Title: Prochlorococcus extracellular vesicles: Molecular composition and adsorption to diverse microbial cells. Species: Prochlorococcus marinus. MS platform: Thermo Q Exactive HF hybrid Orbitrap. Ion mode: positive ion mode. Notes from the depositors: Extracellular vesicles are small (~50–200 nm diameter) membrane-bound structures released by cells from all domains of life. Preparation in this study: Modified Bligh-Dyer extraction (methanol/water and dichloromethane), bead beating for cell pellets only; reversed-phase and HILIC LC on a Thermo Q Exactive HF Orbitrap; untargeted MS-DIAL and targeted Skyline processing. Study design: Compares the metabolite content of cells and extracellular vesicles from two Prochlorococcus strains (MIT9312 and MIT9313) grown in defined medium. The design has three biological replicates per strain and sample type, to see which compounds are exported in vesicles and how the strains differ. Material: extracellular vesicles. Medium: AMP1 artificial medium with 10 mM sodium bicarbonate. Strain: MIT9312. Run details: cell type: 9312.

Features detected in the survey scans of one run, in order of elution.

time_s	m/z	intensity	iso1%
634	308.866	4.5e4	-
634	297.979	3.9e4	-
635	161.033	1.5e5	-
635	215.897	9.2e4	-
635	217.894	9.1e4	-
635	159.017	8.6e4	-
635	276.919	6.8e4	-
635	203.043	6.1e4	-
635	203.036	5.6e4	-
635	274.954	5.6e4	-
635	219.891	5.2e4	-
635	275.964	5.1e4	-
635	216.963	4.7e4	-
635	179.962	4.3e4	-
635	292.023	3.9e4	-
635	153.139	3.9e4	-
636	257.990	3.0e5	21
636	185.031	1.8e5	-
636	183.160	1.5e5	-
636	256.988	1.2e5	-
636	80.948	9.2e4	-
636	273.967	8.6e4	-
636	261.984	8.5e4	-
636	258.984	6.7e4	-
636	177.965	6.1e4	-
636	143.118	5.7e4	-
636	232.941	5.4e4	-
636	274.921	5.3e4	-
636	126.077	5.2e4	-
636	162.103	4.4e4	-
636	191.093	3.9e4	-
637	168.077	1.0e5	-
637	255.953	9.6e4	-
637	200.176	8.2e4	-
637	286.977	5.7e4	-
637	306.030	4.5e4	-
637	189.113	3.9e4	-
637	262.950	3.9e4	-
638	198.997	2.4e5	23
638	214.974	1.7e5	-
638	256.001	8.8e4	-
638	216.972	7.7e4	-
638	256.955	7.2e4	-
638	169.074	6.6e4	-
638	258.953	6.0e4	-
638	172.108	4.8e4	-
638	193.065	4.8e4	-
638	288.974	3.8e4	-
639	105.043	1.5e5	-
639	180.999	1.5e5	-
639	242.039	4.4e4	-
639	143.114	4.2e4	-
639	166.134	3.8e4	-
640	165.064	1.5e5	-
640	182.996	7.7e4	-
640	244.018	5.4e4	-
640	160.133	5.0e4	-
640	271.931	4.2e4	-
640	130.065	3.8e4	-
641	178.123	2.8e5	-
641	113.108	1.6e5	-
641	235.143	8.0e4	-
641	242.987	7.9e4	-
641	153.113	6.1e4	-
641	187.108	4.9e4	-
641	244.984	4.8e4	-
641	244.085	4.6e4	-
641	277.088	4.5e4	-
641	152.118	4.4e4	-
641	249.207	4.3e4	-
641	410.939	4.1e4	-
641	193.134	4.1e4	-
641	196.976	3.9e4	-
641	167.061	3.8e4	-
642	238.989	2.1e5	-
642	266.223	1.2e5	-
642	251.991	4.4e4	-
642	181.145	4.1e4	-
643	367.094	4.4e5	-
643	224.128	2.0e5	-
643	125.108	1.5e5	-
643	195.032	6.3e4	-
643	187.144	5.9e4	-
643	225.030	5.3e4	-
643	239.952	3.9e4	-
644	309.041	2.1e5	-
644	148.097	1.7e5	-
644	254.967	8.2e4	-
645	275.091	2.4e5	-
645	193.057	9.3e4	-
645	184.037	7.6e4	-
645	120.066	5.1e4	-
645	180.062	5.1e4	-
645	266.084	4.3e4	-
646	172.116	3.5e5	-
646	237.955	7.6e4	-
646	348.977	4.2e4	-
646	308.990	4.2e4	-
646	204.008	4.2e4	-
647	143.120	5.9e4	-
